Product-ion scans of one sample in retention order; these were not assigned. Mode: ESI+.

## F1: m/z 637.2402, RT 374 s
134.9960|4.12
309.1649|4.22
382.0047|3.99
382.0466|12.25
382.0862|8.17
382.1296|4.91
561.2246|99.80
591.2602|5.10
637.2399|100.00

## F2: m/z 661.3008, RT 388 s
382.0224|3.11
382.0623|5.88
382.1099|2.86
389.9383|1.93
400.8058|2.00
423.6589|2.07
433.2431|1.92
445.2402|2.93
459.2167|35.42
460.2302|7.86
461.2343|3.23
473.2322|46.88
487.2486|28.66
487.8850|2.02
488.2603|1.85
503.2509|1.99
515.2437|26.76
543.2437|2.10
547.2723|9.37
575.2630|40.75
601.2822|3.60
661.3034|100.00

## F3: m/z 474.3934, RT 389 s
57.0706|2.17
69.0707|1.02
71.0861|3.70
95.0858|1.05
135.0027|1.04
135.0804|4.23
137.0959|2.13
151.0752|39.97
163.0749|6.65
165.0907|100.00
177.0907|16.36
180.1022|3.05
191.1061|14.79
196.0965|9.70
205.1216|10.89
208.0966|6.65
219.1395|1.25
233.1545|1.25
411.3590|1.25
429.3723|7.97

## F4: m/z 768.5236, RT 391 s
113.0212|3.28
151.0739|1.68
157.0471|1.76
185.0429|8.86
201.0370|24.88
203.0527|17.82
204.7863|1.72
295.1155|3.60
313.1266|1.90
320.2581|8.54
330.1545|2.14
390.2999|10.57
404.3145|10.52
420.3111|1.88
423.0546|1.73
510.2719|1.78
510.7790|1.81
554.3309|6.77
612.3688|2.75
672.6996|1.92
750.5130|6.81
768.5246|100.00

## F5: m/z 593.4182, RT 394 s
222.2842|2.19
299.1977|13.84
317.2084|100.00
415.0426|2.51
460.2228|2.84
533.2472|5.00
593.4167|19.36

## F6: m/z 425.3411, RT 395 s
55.0550|3.54
57.0706|5.07
67.0548|14.28
69.0704|12.66
79.0550|4.46
81.0705|67.48
89.0601|4.66
93.0703|5.00
95.0860|100.00
105.0698|3.41
107.0857|4.90
109.1017|15.76
133.1007|4.29
135.1169|3.60
137.1324|43.07
145.1007|4.42
147.1163|3.26
151.1116|3.37
157.1012|3.33
159.1161|4.49
407.3289|10.51
425.3395|52.83

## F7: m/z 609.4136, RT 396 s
67.0550|17.74
92.0033|26.96
180.1962|16.71
207.0997|20.26
220.0667|16.50
247.1288|22.80
287.1614|26.04
299.1975|26.00
315.1934|67.78
333.2029|90.52
396.8475|18.51
549.2762|69.13
563.9539|18.87
609.4080|100.00

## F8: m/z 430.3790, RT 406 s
57.0707|4.41
71.0863|3.48
83.0860|1.43
85.1019|1.39
90.9772|5.92
136.0886|6.34
137.0961|3.67
149.0961|3.83
163.1120|5.19
164.0835|34.01
165.0913|100.00
166.0947|15.91
177.0916|4.61
178.0950|1.29
191.1066|4.56
192.1100|2.71
205.1230|9.30
206.1252|1.38
226.9508|2.97
311.2928|1.48
381.9840|2.24
430.3795|96.09

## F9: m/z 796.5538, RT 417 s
75.0552|1.02
95.0110|2.01
100.1113|1.09
112.0136|1.35
113.0211|4.38
151.0737|1.58
185.0424|6.39
201.0367|14.51
203.0524|16.06
312.1148|1.60
330.1526|2.19
348.2891|5.48
418.3301|5.28
432.3458|6.99
582.3604|5.73
600.4964|1.16
778.5429|2.63
796.5538|100.00

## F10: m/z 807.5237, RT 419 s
61.0292|5.91
82.9370|4.79
269.1282|5.14
301.0894|7.80
497.3076|35.50
569.3245|8.18
680.4400|10.17
721.4509|49.85
761.4770|9.59
789.5070|10.46
807.5195|100.00

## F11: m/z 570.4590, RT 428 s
64.0920|3.12
87.0441|3.77
89.0602|100.00
133.0860|42.70
139.9834|3.46
177.1122|7.22
245.9321|3.60
311.9198|3.16
327.0788|2.91
329.0135|3.28
371.2263|61.38
380.8478|4.02
381.9825|5.80
382.0251|14.42
382.0663|4.45
389.0905|3.49
441.7620|3.47
570.4606|26.27

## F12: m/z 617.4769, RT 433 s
82.9328|3.65
97.9410|3.64
99.8980|3.56
180.8526|4.12
344.2095|3.46
382.0415|15.43
382.0869|15.42
382.1411|6.41
411.0614|3.63
513.1414|4.44
617.4774|100.00

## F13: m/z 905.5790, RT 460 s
82.9307|5.53
271.9055|5.73
296.2976|6.12
324.8539|5.70
382.0411|12.95
382.0856|25.15
382.1342|6.05
421.0098|5.66
507.2407|9.78
567.2646|72.51
626.2739|29.05
627.2817|62.45
776.1027|6.57
905.5798|100.00

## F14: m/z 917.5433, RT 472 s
373.6581|4.63
382.0339|14.17
382.0773|8.01
417.4344|4.24
473.1997|5.51
473.8272|4.69
474.2046|41.72
475.2156|15.21
506.2310|4.55
519.2042|5.62
533.2214|22.25
534.2233|8.23
561.2526|5.05
620.2653|8.00
899.5289|6.32
917.5413|100.00

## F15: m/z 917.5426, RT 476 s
381.9798|3.55
382.0226|9.94
382.0891|2.25
412.3142|1.95
459.2197|3.01
472.1836|2.10
473.1907|12.56
474.2024|3.94
487.2130|56.88
501.2307|26.03
506.2263|2.74
529.2231|32.50
533.2191|3.25
557.2087|2.01
561.2445|12.26
589.2449|100.00
621.2330|11.09
639.2432|3.16
675.2808|11.60
883.5264|6.96
899.5302|3.20
917.5425|53.56

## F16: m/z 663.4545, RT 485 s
57.0709|26.27
91.0550|1.46
93.0982|1.19
120.8628|1.19
147.1167|1.74
251.0482|2.24
307.1094|1.85
327.0784|56.05
354.8300|1.31
382.0195|4.29
382.0633|3.33
382.1178|1.61
383.1410|54.74
439.2037|56.54
458.8604|1.18
495.2667|100.00
526.2949|1.30
551.3285|32.67
607.3915|50.10
647.7229|1.45
663.4544|49.37

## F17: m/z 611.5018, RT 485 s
115.9430|4.22
333.2039|88.92
382.0152|9.19
382.0605|22.36
382.1058|4.25
382.1966|3.41
422.8512|4.21
525.3240|3.79
544.5891|3.93
611.5018|100.00

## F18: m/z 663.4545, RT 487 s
57.0709|21.81
147.1170|1.58
251.0477|4.24
327.0783|49.51
382.0401|3.04
382.0893|1.40
383.1411|46.44
439.2037|55.96
495.2666|100.00
551.3292|29.61
607.3919|44.87
663.4540|53.03

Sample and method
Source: Omphalea bracteata
Mass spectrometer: Q Exactive
Sample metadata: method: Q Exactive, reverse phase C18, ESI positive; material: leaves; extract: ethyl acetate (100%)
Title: sdiv ecometabolomics toydataset
Repository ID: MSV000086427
